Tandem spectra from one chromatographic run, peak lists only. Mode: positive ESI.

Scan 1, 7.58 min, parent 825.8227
#Ion m/z;RA
409.259;26
474.307;29
493.656;26
612.407;27
686.439;44
728.495;26
757.525;26
811.067;29
811.311;72
811.560;37
811.811;51
822.573;42
823.543;28
825.821;999

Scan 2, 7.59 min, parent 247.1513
#Ion m/z;RA
107.031;117
124.061;999
125.064;44
148.064;190
165.093;118

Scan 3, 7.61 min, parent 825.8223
#Ion m/z;RA
438.279;32
496.329;29
612.410;38
670.445;31
686.441;51
807.812;25
808.064;37
811.066;34
811.311;59
811.566;79
811.816;61
812.066;32
822.570;49
825.823;999

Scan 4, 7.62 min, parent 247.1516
#Ion m/z;RA
83.029;36
107.032;119
124.061;999
125.065;37
148.062;255
149.065;42
165.092;67
176.990;44
189.098;37

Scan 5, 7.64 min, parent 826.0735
#Ion m/z;RA
435.278;26
454.962;29
670.454;29
686.441;39
796.801;44
797.050;26
811.052;51
811.315;63
811.564;38
811.809;57
812.066;34
822.573;38
822.819;26
826.073;999

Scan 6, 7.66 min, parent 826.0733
#Ion m/z;RA
254.967;26
686.438;34
796.555;33
796.803;30
807.807;34
808.065;53
811.058;40
811.310;60
811.559;63
811.808;38
812.068;39
822.573;42
823.551;31
826.073;999

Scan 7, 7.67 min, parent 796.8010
#Ion m/z;RA
172.958;131
186.975;92
240.955;115
254.968;71
364.950;69
513.015;76
525.848;88
612.413;99
647.371;267
648.372;113
793.346;155
793.435;68
793.545;132
796.800;999

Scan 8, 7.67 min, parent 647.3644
#Ion m/z;RA
104.963;31
158.940;24
172.958;50
176.049;19
176.991;27
184.869;33
186.977;60
200.934;22
228.967;20
240.949;34
254.968;18
268.982;24
645.539;32
647.364;999

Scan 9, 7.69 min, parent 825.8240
#Ion m/z;RA
473.975;33
512.676;33
612.409;32
686.451;53
796.547;33
807.809;31
811.055;43
811.309;51
811.559;64
811.819;33
812.065;36
822.565;44
822.769;30
825.823;999

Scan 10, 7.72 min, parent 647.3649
#Ion m/z;RA
104.964;24
172.959;22
184.869;16
186.976;35
200.935;9
214.952;16
228.965;16
240.948;11
254.969;8
608.426;13
644.572;7
645.372;14
645.541;10
647.365;999

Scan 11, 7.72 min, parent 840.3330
#Ion m/z;RA
686.445;117
797.051;135
825.573;317
825.821;822
826.074;786
826.327;529
826.574;238
826.817;132
836.583;201
836.832;316
837.079;317
837.327;234
837.581;165
840.333;999

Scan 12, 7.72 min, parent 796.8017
#Ion m/z;RA
172.960;123
214.949;94
240.953;120
254.970;122
525.349;101
647.362;375
648.371;359
649.374;95
782.293;141
782.531;160
782.797;98
793.150;118
793.340;114
796.800;999

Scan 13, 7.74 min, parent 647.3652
#Ion m/z;RA
90.946;15
158.943;22
172.959;54
175.013;19
176.051;15
186.977;36
214.948;26
240.953;36
254.968;14
268.986;14
608.420;72
644.361;17
645.544;13
647.366;999

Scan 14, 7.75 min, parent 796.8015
#Ion m/z;RA
172.959;152
186.972;85
254.968;95
380.741;79
532.358;79
647.362;358
648.369;136
757.509;78
782.289;91
782.797;140
792.944;90
793.344;112
793.432;76
796.799;999

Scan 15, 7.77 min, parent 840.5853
#Ion m/z;RA
796.799;159
797.049;128
825.574;431
825.821;966
826.074;999
826.326;728
826.575;328
826.833;135
836.830;336
837.081;369
837.331;312
837.586;136
837.827;86
840.584;938

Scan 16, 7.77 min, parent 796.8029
#Ion m/z;RA
172.961;106
214.954;95
474.308;104
641.938;74
647.369;210
648.373;121
779.723;80
782.288;92
782.550;104
793.160;105
793.354;176
793.429;78
793.537;89
796.802;999

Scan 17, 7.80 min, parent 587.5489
#Ion m/z;RA
104.965;66
172.958;30
175.013;17
176.045;37
184.868;23
186.976;29
205.024;15
228.966;13
268.987;18
519.258;340
520.264;149
521.269;28
585.523;28
587.546;999

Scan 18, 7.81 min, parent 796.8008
#Ion m/z;RA
104.964;101
172.959;105
214.949;79
228.967;75
240.951;94
326.993;72
512.671;99
782.288;74
782.535;128
792.945;75
793.159;95
793.437;101
793.553;130
796.800;999

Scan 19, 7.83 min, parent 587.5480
#Ion m/z;RA
104.966;46
106.936;14
166.988;22
172.960;42
176.046;17
186.975;21
474.304;23
519.258;290
520.258;135
521.267;22
530.376;17
585.450;36
585.532;27
587.548;999

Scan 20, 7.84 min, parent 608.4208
#Ion m/z;RA
90.947;18
104.963;53
132.963;14
172.959;66
176.045;33
176.993;27
186.978;39
214.953;20
228.966;23
240.953;51
254.968;26
268.981;14
605.437;24
608.420;999

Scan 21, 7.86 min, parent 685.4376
#Ion m/z;RA
104.964;6
158.940;5
172.958;12
176.042;7
186.975;7
214.950;6
254.970;5
519.263;12
520.259;7
647.363;7
683.425;5
683.633;5
685.437;999

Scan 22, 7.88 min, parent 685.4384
#Ion m/z;RA
172.959;7
186.976;7
519.261;11
683.340;6
683.432;8
685.438;999

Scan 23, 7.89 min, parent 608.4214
#Ion m/z;RA
90.948;37
104.964;150
172.959;195
176.046;76
184.870;56
186.975;69
214.947;39
240.951;84
254.970;48
268.992;38
323.146;43
605.434;78
606.408;43
608.421;999

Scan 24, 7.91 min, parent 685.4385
#Ion m/z;RA
172.959;8
186.975;6
214.949;6
519.259;12
520.266;7
685.437;999

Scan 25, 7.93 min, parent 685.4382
#Ion m/z;RA
104.965;6
186.976;6
519.262;8
520.270;7
647.366;7
685.438;999

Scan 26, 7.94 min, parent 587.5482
#Ion m/z;RA
158.941;22
172.959;36
176.048;22
176.994;24
184.869;23
186.974;74
254.964;22
519.258;364
520.261;161
521.266;37
585.402;28
585.447;98
585.527;27
587.550;999

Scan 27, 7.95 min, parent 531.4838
#Ion m/z;RA
104.964;102
123.091;108
162.027;50
166.988;55
172.958;62
175.013;56
176.047;79
176.991;41
184.868;50
186.976;39
392.341;54
458.395;124
459.399;42
531.484;999

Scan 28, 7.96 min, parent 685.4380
#Ion m/z;RA
104.963;6
176.044;6
186.976;7
254.968;5
519.256;7
685.438;999

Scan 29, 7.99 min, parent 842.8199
#Ion m/z;RA
796.801;108
797.053;105
797.303;116
825.574;509
825.822;918
826.073;717
826.329;546
826.573;297
826.825;140
840.082;515
840.331;999
840.587;851
840.838;784
841.084;423

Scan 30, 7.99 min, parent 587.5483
#Ion m/z;RA
104.963;90
172.959;50
176.046;31
184.867;47
186.974;26
189.030;19
254.968;20
437.196;27
519.257;430
520.263;131
521.268;40
585.448;91
585.527;47
587.549;999

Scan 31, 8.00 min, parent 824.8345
#Ion m/z;RA
467.308;220
473.978;192
512.670;311
670.953;192
685.436;999
686.439;552
687.449;211
796.554;226
811.308;210
811.570;238
822.067;254
822.325;267
822.563;391
822.818;303

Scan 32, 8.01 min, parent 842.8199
#Ion m/z;RA
796.805;84
797.060;78
797.304;71
825.572;403
825.824;789
826.075;891
826.323;552
826.574;318
826.828;123
840.081;608
840.334;918
840.583;999
840.836;613
841.085;408

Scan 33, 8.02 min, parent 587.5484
#Ion m/z;RA
104.963;44
132.965;21
134.979;21
175.012;22
176.045;18
184.869;23
186.977;23
519.257;367
520.260;137
521.267;24
584.312;21
585.449;95
585.528;24
587.549;999

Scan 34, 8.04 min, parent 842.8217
#Ion m/z;RA
796.801;82
797.053;111
825.573;479
825.821;797
826.076;716
826.326;593
826.575;403
826.833;133
827.080;74
840.084;639
840.335;999
840.586;963
840.836;799
841.088;323

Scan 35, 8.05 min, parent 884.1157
#Ion m/z;RA
254.968;129
474.313;133
825.580;223
825.827;637
826.073;474
826.328;322
826.580;282
840.080;179
840.334;558
840.590;309
840.836;391
865.875;185
869.599;175
884.121;999

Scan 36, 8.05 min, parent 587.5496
#Ion m/z;RA
104.964;53
172.958;104
175.013;23
176.048;55
176.992;26
184.869;25
186.975;52
254.969;53
519.261;517
520.260;139
521.270;23
585.449;119
585.526;46
587.549;999

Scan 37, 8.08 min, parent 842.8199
#Ion m/z;RA
796.805;159
797.057;93
825.572;592
825.824;858
826.076;767
826.324;547
826.577;344
826.829;168
839.581;68
840.083;597
840.335;931
840.585;999
840.837;698
841.089;351

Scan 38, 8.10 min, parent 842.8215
#Ion m/z;RA
796.800;105
797.049;102
825.572;549
825.824;761
826.075;854
826.326;592
826.577;290
826.824;149
827.331;92
840.081;575
840.334;995
840.585;999
840.835;825
841.090;401

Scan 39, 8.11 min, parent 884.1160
#Ion m/z;RA
532.013;126
825.820;363
826.074;403
826.326;229
826.578;226
837.086;150
837.333;170
840.084;245
840.332;389
840.589;376
840.833;309
841.092;128
865.843;155
884.114;999

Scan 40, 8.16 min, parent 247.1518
#Ion m/z;RA
107.033;178
124.060;999
125.065;54
148.064;253
165.092;50

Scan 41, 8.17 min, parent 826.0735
#Ion m/z;RA
473.972;29
512.681;27
525.348;27
570.713;27
583.384;31
686.440;72
811.062;29
811.308;43
811.565;54
811.817;34
822.326;31
822.572;30
823.757;29
826.073;999

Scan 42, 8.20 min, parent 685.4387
#Ion m/z;RA
685.438;999

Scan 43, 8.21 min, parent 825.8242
#Ion m/z;RA
165.091;26
473.973;33
493.327;30
512.675;34
554.369;26
583.393;26
685.437;37
686.440;301
687.446;86
808.062;26
811.313;61
811.563;61
822.573;63
825.823;999

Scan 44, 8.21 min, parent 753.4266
#Ion m/z;RA
88.082;146
104.965;11
172.960;11
186.977;10
198.957;14
240.952;15
268.982;11
519.275;10
685.439;999
686.441;560
687.441;105
688.455;16
703.449;17
750.549;10

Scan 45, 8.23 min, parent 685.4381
#Ion m/z;RA
685.438;999

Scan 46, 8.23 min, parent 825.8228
#Ion m/z;RA
496.327;31
525.349;31
583.390;28
685.434;82
686.442;496
687.444;149
688.451;30
728.502;29
811.058;33
811.309;70
811.560;77
822.322;41
822.574;63
825.823;999

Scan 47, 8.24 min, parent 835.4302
#Ion m/z;RA
172.958;17
173.060;19
685.438;999
686.441;521
687.445;116
688.450;15
796.547;27
796.800;28
797.047;22
797.306;24
832.164;14
833.064;15
833.327;21
833.573;17

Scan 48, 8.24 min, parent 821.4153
#Ion m/z;RA
158.132;147
473.978;24
474.315;20
493.324;19
496.325;17
519.253;19
641.435;17
670.457;19
670.962;18
685.438;999
686.442;509
687.444;130
688.446;23
797.050;22

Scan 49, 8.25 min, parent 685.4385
#Ion m/z;RA
685.438;999

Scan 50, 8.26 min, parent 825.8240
#Ion m/z;RA
473.973;30
493.657;25
685.439;87
686.442;597
687.443;158
688.443;29
811.062;23
811.309;39
811.566;47
811.813;33
822.316;37
822.565;26
822.820;28
825.823;999

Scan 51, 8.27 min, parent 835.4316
#Ion m/z;RA
173.057;17
175.012;21
176.993;17
685.439;999
686.442;466
687.442;114
688.446;17
703.460;20
796.548;20
796.802;27
797.053;24
797.311;20
833.324;12
833.574;14

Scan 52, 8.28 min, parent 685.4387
#Ion m/z;RA
685.438;999

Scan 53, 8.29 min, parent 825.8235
#Ion m/z;RA
435.281;29
493.323;32
513.008;22
641.433;27
685.438;116
686.441;591
687.444;191
688.452;31
811.314;51
811.557;46
811.815;37
822.341;26
822.571;60
825.824;999

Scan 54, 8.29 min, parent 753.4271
#Ion m/z;RA
88.082;98
685.438;999
686.442;475
687.445;108
688.447;13
726.460;12

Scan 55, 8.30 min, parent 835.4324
#Ion m/z;RA
104.965;14
172.958;18
173.058;20
175.014;27
493.655;12
685.439;999
686.443;492
687.447;102
688.445;25
703.446;21
796.805;15
797.053;28
797.306;19
833.329;12

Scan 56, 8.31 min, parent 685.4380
#Ion m/z;RA
685.438;999

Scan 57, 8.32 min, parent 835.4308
#Ion m/z;RA
173.056;16
175.013;19
176.046;14
176.993;15
685.438;999
686.441;476
687.444;118
688.445;23
703.443;12
796.807;17
797.051;18
797.300;11
833.324;14
833.578;14

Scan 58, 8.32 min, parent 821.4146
#Ion m/z;RA
158.131;93
380.245;13
438.288;11
612.415;16
641.439;11
670.457;13
685.437;999
686.441;514
687.443;127
688.452;14
699.474;12
703.450;10
728.496;10
729.004;12

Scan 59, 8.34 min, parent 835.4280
#Ion m/z;RA
172.959;15
173.057;11
175.011;12
176.992;12
685.436;999
686.438;457
687.442;121
688.445;23
703.447;13
796.803;14
797.044;14

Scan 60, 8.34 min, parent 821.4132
#Ion m/z;RA
156.965;14
158.131;84
473.976;15
493.326;11
496.323;14
612.415;16
670.451;11
670.971;11
685.435;999
686.439;468
687.442;118
688.447;22
703.439;14
797.312;13

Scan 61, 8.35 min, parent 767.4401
#Ion m/z;RA
101.041;23
102.098;222
103.102;21
104.964;12
685.435;999
686.439;438
687.440;100
688.442;19
703.442;14
726.461;10

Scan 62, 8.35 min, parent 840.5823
#Ion m/z;RA
175.013;138
176.992;160
685.438;312
686.439;658
687.441;961
688.448;225
825.570;411
825.821;687
826.072;689
826.319;514
826.575;254
836.823;170
837.327;238
840.580;999

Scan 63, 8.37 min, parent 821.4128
#Ion m/z;RA
156.964;10
158.131;68
409.257;10
525.343;13
554.369;12
612.410;10
641.436;10
685.436;999
686.439;447
687.443;116
688.450;15
703.441;14

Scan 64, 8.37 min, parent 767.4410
#Ion m/z;RA
101.042;24
102.098;196
103.102;21
104.964;11
685.435;999
686.438;438
687.442;121
688.438;22
703.445;10
704.457;11

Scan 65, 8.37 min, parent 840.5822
#Ion m/z;RA
175.013;166
685.436;256
686.440;706
687.442;999
688.442;202
825.572;327
825.818;439
826.069;636
826.321;411
826.571;185
836.825;174
837.079;253
837.331;161
840.582;649

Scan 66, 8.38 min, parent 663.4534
#Ion m/z;RA
104.965;41
172.956;71
327.071;39
383.134;138
439.196;385
440.202;93
495.261;999
496.265;329
497.272;59
551.326;605
552.327;185
607.389;270
608.395;146
609.393;35

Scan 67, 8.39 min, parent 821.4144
#Ion m/z;RA
156.965;11
158.131;55
473.976;12
685.436;999
686.440;466
687.445;104
688.451;19
703.449;13

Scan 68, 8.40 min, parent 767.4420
#Ion m/z;RA
101.043;19
102.099;246
103.102;30
104.964;10
685.437;999
686.440;542
687.443;104
688.448;17
703.454;17

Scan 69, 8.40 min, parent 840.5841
#Ion m/z;RA
176.992;165
685.437;335
686.441;712
687.443;999
688.445;176
825.569;298
825.819;719
826.073;557
826.323;434
826.578;231
836.825;141
837.079;282
837.327;172
840.583;845

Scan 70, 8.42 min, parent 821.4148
#Ion m/z;RA
158.131;76
415.932;11
473.980;15
583.393;15
612.418;12
670.460;14
685.437;999
686.440;458
687.442;118
688.448;23
699.483;11
703.447;13

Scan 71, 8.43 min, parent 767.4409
#Ion m/z;RA
101.043;20
102.099;276
103.100;18
104.962;15
110.034;10
685.437;999
686.440;484
687.446;123
688.444;18
703.443;10
765.420;11

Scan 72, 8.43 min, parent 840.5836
#Ion m/z;RA
685.439;204
686.443;511
687.446;672
796.795;140
797.059;149
825.570;424
825.820;703
826.073;763
826.324;632
826.576;257
836.826;139
837.080;233
837.329;171
840.583;999

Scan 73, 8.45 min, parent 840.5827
#Ion m/z;RA
686.439;338
687.443;485
796.799;169
797.049;159
825.570;453
825.821;836
826.072;847
826.325;697
826.573;267
836.825;187
837.080;303
837.338;198
837.583;183
840.582;999

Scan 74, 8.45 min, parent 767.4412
#Ion m/z;RA
101.042;68
102.099;335
103.104;34
104.963;34
172.957;18
176.046;15
240.949;24
254.968;14
685.436;999
686.438;541
687.441;117
688.442;39
703.448;16
765.408;19

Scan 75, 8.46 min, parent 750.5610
#Ion m/z;RA
88.081;117
104.963;14
186.977;12
254.968;12
519.257;15
685.437;999
686.441;338
687.444;82
688.460;11
703.446;24

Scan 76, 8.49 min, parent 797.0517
#Ion m/z;RA
132.962;81
137.085;62
254.965;64
447.287;61
454.964;64
473.976;73
493.661;75
612.410;78
641.444;88
793.541;128
794.340;66
795.498;59
795.545;87
797.052;999

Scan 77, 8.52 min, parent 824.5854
#Ion m/z;RA
158.132;80
493.326;66
493.658;58
532.022;57
612.419;73
685.440;999
686.442;520
687.444;104
811.062;71
811.316;96
811.562;121
822.324;87
822.569;154
822.831;61

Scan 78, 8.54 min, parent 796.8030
#Ion m/z;RA
240.952;111
254.969;113
454.961;68
455.303;74
583.393;148
612.412;79
641.441;69
728.492;73
761.516;76
781.545;74
792.964;74
793.349;134
793.544;121
796.803;999

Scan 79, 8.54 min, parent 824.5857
#Ion m/z;RA
158.132;117
493.328;68
532.020;70
570.711;68
583.393;76
685.441;999
686.442;509
687.444;129
811.061;77
811.561;84
811.820;60
822.326;82
822.573;136
822.828;75

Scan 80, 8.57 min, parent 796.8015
#Ion m/z;RA
172.959;66
254.969;83
438.282;64
467.302;59
473.970;83
513.011;105
583.395;67
641.945;69
728.506;70
793.159;128
793.352;110
793.442;67
793.557;122
796.799;999

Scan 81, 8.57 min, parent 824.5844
#Ion m/z;RA
158.131;113
467.305;83
474.309;84
496.322;82
532.350;87
685.439;999
686.442;618
687.444;101
811.309;140
811.560;158
822.068;98
822.323;170
822.574;180
822.820;86

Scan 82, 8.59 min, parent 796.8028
#Ion m/z;RA
186.976;84
254.973;71
435.283;74
454.964;71
473.970;59
512.679;84
583.384;65
784.742;60
792.979;68
793.168;157
793.351;67
793.532;87
794.152;77
796.801;999

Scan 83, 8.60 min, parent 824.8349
#Ion m/z;RA
435.283;106
467.301;125
512.674;105
670.456;106
685.438;999
686.441;663
687.449;198
811.067;139
811.557;157
811.819;156
822.066;122
822.323;150
822.575;359
822.823;209

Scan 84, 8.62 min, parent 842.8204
#Ion m/z;RA
796.792;67
797.056;93
797.305;71
825.571;458
825.823;767
826.076;550
826.325;441
826.575;302
826.828;121
840.085;527
840.333;999
840.585;893
840.833;726
841.085;308

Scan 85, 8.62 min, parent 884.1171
#Ion m/z;RA
825.571;277
825.819;365
826.074;332
826.324;274
826.575;242
840.077;347
840.332;387
840.586;362
840.839;268
841.087;138
851.600;120
866.094;104
880.611;87
884.117;999

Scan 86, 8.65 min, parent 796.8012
#Ion m/z;RA
175.018;84
186.973;116
254.966;119
473.975;96
474.308;115
493.325;140
525.345;79
559.516;79
641.428;76
670.462;95
793.152;210
793.349;208
793.547;221
796.798;999

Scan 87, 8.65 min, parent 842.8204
#Ion m/z;RA
796.553;67
796.799;74
797.053;103
825.572;463
825.821;631
826.072;604
826.323;361
826.577;231
826.822;100
840.084;579
840.333;999
840.585;986
840.836;684
841.084;393

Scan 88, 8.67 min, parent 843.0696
#Ion m/z;RA
796.800;100
797.048;99
825.570;480
825.822;770
826.073;674
826.325;375
826.570;215
826.822;114
840.082;547
840.333;991
840.583;999
840.835;679
841.084;399
841.336;155

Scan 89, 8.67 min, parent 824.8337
#Ion m/z;RA
435.279;142
467.300;110
493.323;152
512.670;100
685.437;999
686.438;502
687.446;108
758.026;107
811.313;129
811.559;176
811.807;95
822.066;93
822.327;165
822.567;266

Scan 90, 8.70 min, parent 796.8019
#Ion m/z;RA
172.958;101
240.953;96
409.262;111
454.965;120
493.318;117
525.352;141
641.432;88
779.322;108
781.549;90
793.145;124
793.352;165
793.549;189
793.956;87
796.803;999

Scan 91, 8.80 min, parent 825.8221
#Ion m/z;RA
380.239;25
473.979;32
493.324;29
496.325;26
532.025;24
670.458;26
686.440;83
811.309;45
811.562;46
811.812;37
822.063;28
822.329;32
822.570;72
825.822;999

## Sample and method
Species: Paenibacillus
Instrument: impact HD
Material: bacterial culture extract
Treatment: coffee extract
Medium: Nutrient Broth
Time: 48 h
Data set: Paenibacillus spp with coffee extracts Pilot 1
